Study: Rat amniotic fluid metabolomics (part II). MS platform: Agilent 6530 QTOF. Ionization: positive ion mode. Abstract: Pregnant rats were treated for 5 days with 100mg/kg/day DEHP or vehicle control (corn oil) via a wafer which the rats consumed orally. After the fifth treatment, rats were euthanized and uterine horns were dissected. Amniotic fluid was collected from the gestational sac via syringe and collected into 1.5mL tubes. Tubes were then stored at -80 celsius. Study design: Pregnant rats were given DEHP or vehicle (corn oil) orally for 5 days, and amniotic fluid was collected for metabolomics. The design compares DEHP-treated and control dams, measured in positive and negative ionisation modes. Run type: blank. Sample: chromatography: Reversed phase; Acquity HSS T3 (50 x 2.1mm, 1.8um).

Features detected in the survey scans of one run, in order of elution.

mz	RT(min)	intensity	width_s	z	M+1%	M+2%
782.590	25.12	9.1e3	5	1	60	-
760.586	25.12	7.3e3	11	1	48	-
840.067	25.12	5.0e3	8	2	92	-
773.067	25.12	3.9e3	5	-	-	-
833.586	25.13	1.2e4	13	-	-	-
771.632	25.13	8.5e3	6	-	-	-
772.609	25.13	5.4e3	5	-	-	-
855.583	25.13	4.3e3	5	2	87	-
720.591	25.14	2.5e4	5	1	46	12
834.084	25.14	4.6e3	9	-	-	-
405.295	25.14	4.4e3	9	2	49	-
794.603	25.15	1.7e4	8	1	50	-
742.572	25.15	1.3e4	6	1	46	-
784.577	25.15	8.0e3	11	1	57	-
379.773	25.15	7.0e3	5	2	53	-
810.071	25.15	6.9e3	5	-	-	-
785.066	25.15	5.9e3	5	-	-	-
793.601	25.15	5.7e3	9	-	-	-
798.078	25.15	4.5e3	9	1	54	-
391.772	25.16	1.0e4	6	2	53	-
416.778	25.16	5.7e3	7	2	57	-
392.270	25.16	5.4e3	5	-	-	-
752.559	25.16	4.9e3	5	-	-	-
702.543	25.16	4.0e3	5	1	56	-
766.571	25.17	1.8e4	7	1	52	-
800.072	25.17	6.1e3	6	-	-	-
819.075	25.17	7.6e3	8	1	44	-
811.081	25.17	3.5e3	9	-	-	-
824.587	25.18	5.7e3	6	1	62	-
815.591	25.18	4.8e3	5	-	-	-
820.074	25.18	3.7e3	9	-	-	-
813.067	25.18	3.6e3	7	-	-	-
759.605	25.18	3.4e3	5	-	-	-
406.777	25.19	1.6e4	6	2	54	-
417.788	25.19	8.2e3	13	-	-	-
758.580	25.19	5.6e3	8	-	-	-
835.074	25.19	3.5e3	9	-	-	-
822.082	25.20	4.1e3	9	1	72	-
888.530	25.20	3.3e3	14	-	-	-
821.602	25.21	7.9e3	9	-	-	-
801.067	25.21	3.8e3	8	2	105	-
876.576	25.22	5.5e3	7	-	-	-
127.981	25.22	4.2e3	4	-	-	-
776.562	25.22	2.3e4	4	1	50	17
168.983	25.22	2.0e4	10	1	19	-
798.573	25.22	1.5e4	3	1	58	43
140.995	25.22	1.4e4	10	-	-	-
840.583	25.22	1.3e4	5	1	56	-
407.760	25.22	1.2e4	4	2	47	-
842.597	25.22	1.0e4	5	-	-	-
127.956	25.22	5.3e3	4	-	-	-
807.587	25.22	4.0e3	6	-	-	-
428.783	25.22	3.7e3	6	2	60	-
145.955	25.23	2.0e4	10	1	9	-
613.480	25.23	1.7e4	4	1	43	14
758.573	25.23	4.6e3	20	-	-	-
174.957	25.23	4.5e3	8	-	-	-
866.553	25.23	3.7e3	8	-	-	-
144.978	25.23	3.5e3	10	-	-	-
819.611	25.24	2.4e4	6	1	58	-
99.970	25.24	1.8e4	10	-	-	-
563.464	25.24	1.6e4	4	1	35	9
782.574	25.24	1.1e4	6	1	45	-
780.561	25.24	7.8e3	8	-	-	-
804.592	25.24	5.0e3	3	-	-	-
846.598	25.24	4.9e3	8	1	61	-
188.918	25.24	3.5e3	9	-	-	-
115.958	25.24	3.4e3	10	-	-	-
418.299	25.26	8.2e3	4	2	52	-
892.554	25.26	3.4e3	7	1	54	69
401.767	25.27	3.6e3	6	2	51	-
827.589	25.27	3.4e3	5	-	-	-
392.779	25.27	1.7e4	4	2	50	-
824.606	25.27	7.5e3	22	-	-	-
914.542	25.27	3.7e3	15	1	57	55
619.294	25.27	3.7e3	26	-	-	-
798.602	25.28	1.3e4	5	-	-	-
896.567	25.28	1.1e4	9	1	53	24
799.081	25.28	1.0e4	5	1	32	-
434.772	25.28	6.5e3	9	-	-	-
771.597	25.28	4.6e3	7	1	56	-
811.072	25.28	3.9e3	7	-	-	-
427.783	25.28	3.9e3	7	-	-	-
807.577	25.28	3.7e3	4	-	-	-
865.582	25.28	3.6e3	5	2	111	-
435.772	25.28	3.6e3	7	-	-	-
363.183	25.29	7.1e3	7	1	23	45
801.585	25.29	4.5e3	4	-	-	-
824.095	25.30	6.9e3	7	-	-	-
841.074	25.30	5.3e3	6	1	70	37
435.274	25.31	3.4e3	10	-	-	-
823.080	25.32	5.2e3	7	2	135	-
844.087	25.33	6.1e3	5	1	38	-
801.573	25.35	1.2e4	6	1	56	-
802.062	25.35	1.1e4	5	2	58	-
822.590	25.35	7.1e3	14	-	-	-
617.514	25.35	4.2e3	6	1	42	17
774.544	25.36	2.1e4	5	1	66	-
816.589	25.36	2.0e4	7	1	61	-
395.757	25.36	1.6e4	5	2	52	-
416.780	25.36	9.8e3	6	2	44	-
640.500	25.36	9.3e3	12	-	-	-
417.280	25.36	3.9e3	7	-	-	-
805.097	25.37	1.2e4	6	2	112	-
775.069	25.37	5.3e3	5	1	66	-
685.438	25.38	5.6e3	5	1	50	13
428.794	25.38	4.2e3	7	2	56	-
778.596	25.39	7.3e3	5	2	70	-
806.585	25.39	6.7e3	14	2	54	-
825.609	25.39	3.9e3	6	-	-	-
808.094	25.39	3.6e3	8	-	-	-
825.598	25.40	4.6e3	21	-	-	-
821.615	25.41	8.6e3	12	-	-	-
429.789	25.41	7.0e3	6	2	58	-
811.084	25.41	3.5e3	5	-	-	-
846.597	25.42	7.6e3	6	1	57	-
127.956	25.42	4.9e3	6	-	-	-
127.981	25.42	3.8e3	6	-	-	-
830.604	25.42	3.5e3	6	-	-	-
780.088	25.42	3.4e3	4	-	-	-
728.559	25.42	2.0e4	5	1	46	14
842.600	25.42	1.6e4	8	1	71	-
383.757	25.42	9.7e3	5	2	51	-
780.566	25.42	6.7e3	10	-	-	-
400.778	25.43	1.4e4	5	2	47	-
750.540	25.43	1.0e4	5	1	49	-
404.780	25.43	9.8e3	6	2	57	-
793.089	25.43	3.5e3	7	-	-	-
639.496	25.44	2.0e4	12	-	-	-
862.617	25.44	3.7e3	3	1	64	-
884.601	25.45	3.8e3	5	1	54	-
549.487	25.46	4.8e3	5	1	46	-
303.226	25.46	3.8e3	5	2	57	-
127.968	25.47	5.3e3	14	-	-	-
800.606	25.47	1.6e4	7	1	59	26
860.604	25.47	8.8e3	8	-	-	-
419.785	25.47	6.9e3	7	2	64	-
174.957	25.48	4.2e3	11	-	-	-
844.613	25.49	1.9e4	6	1	55	30
833.597	25.49	4.4e3	6	-	-	-
862.596	25.49	3.5e3	6	-	-	-
778.573	25.50	8.4e3	6	1	49	-
430.794	25.50	5.2e3	7	2	48	-
408.766	25.50	4.3e3	5	2	69	-
818.100	25.51	4.9e3	9	-	-	-
824.094	25.52	3.5e3	7	-	-	-
426.776	25.52	1.0e4	4	2	53	-
754.573	25.52	4.5e3	5	1	49	-
880.572	25.53	6.6e3	6	1	61	-
427.772	25.54	5.2e3	3	2	49	-
810.106	25.55	1.3e4	5	1	63	-
869.602	25.55	7.3e3	11	1	70	38
812.092	25.56	1.1e4	6	1	35	-
421.289	25.56	9.9e3	11	2	58	-
804.620	25.57	1.5e4	5	2	98	-
422.287	25.57	5.6e3	11	2	61	-
815.094	25.57	5.0e3	9	2	153	-
746.570	25.57	6.1e3	4	1	48	15
746.575	25.58	6.1e3	4	1	49	15
840.095	25.58	3.7e3	10	1	68	-
817.077	25.61	5.4e3	6	1	83	-
808.904	25.61	4.0e3	5	-	-	-
772.621	25.62	2.0e4	6	1	53	15
800.094	25.62	6.0e3	5	1	31	-
832.594	25.62	1.0e4	5	2	92	-
841.597	25.62	5.4e3	9	-	-	-
890.540	25.62	3.3e3	5	1	58	-
860.612	25.63	2.1e4	7	1	53	20
506.361	25.63	1.6e4	7	1	32	6
438.792	25.63	1.2e4	7	2	57	-
872.572	25.63	9.8e3	8	1	53	-
339.183	25.63	7.3e3	7	-	-	-
405.790	25.63	7.1e3	7	2	56	-
842.083	25.63	4.6e3	6	-	-	-
890.550	25.64	3.3e3	12	1	58	-
819.112	25.66	2.5e4	6	2	110	-
844.115	25.66	4.2e3	5	-	-	-
853.104	25.66	3.7e3	8	2	100	-
822.116	25.67	5.5e3	7	-	-	-
828.101	25.67	3.8e3	8	2	113	-
821.114	25.67	3.8e3	7	-	-	-
832.608	25.68	6.1e3	19	-	-	-
822.633	25.69	2.2e4	10	1	57	26
823.118	25.69	4.8e3	8	-	-	-
427.308	25.69	4.5e3	5	2	42	-
840.121	25.69	4.0e3	6	1	63	-
434.297	25.70	1.6e4	7	2	54	-
895.618	25.70	1.0e4	7	-	-	-
435.296	25.70	8.8e3	4	2	50	-
430.796	25.70	8.2e3	8	2	53	-
906.588	25.70	4.7e3	10	-	-	-
836.116	25.71	5.1e3	4	1	55	-
864.628	25.71	4.9e3	6	2	96	-
896.617	25.72	6.4e3	8	1	39	29
907.593	25.72	3.5e3	6	1	57	-
721.561	25.76	6.3e3	6	2	92	-
868.609	25.76	4.8e3	2	-	-	-
849.623	25.76	3.5e3	13	-	-	-
806.580	25.76	3.5e3	9	-	-	-
783.612	25.77	4.8e3	5	-	-	-
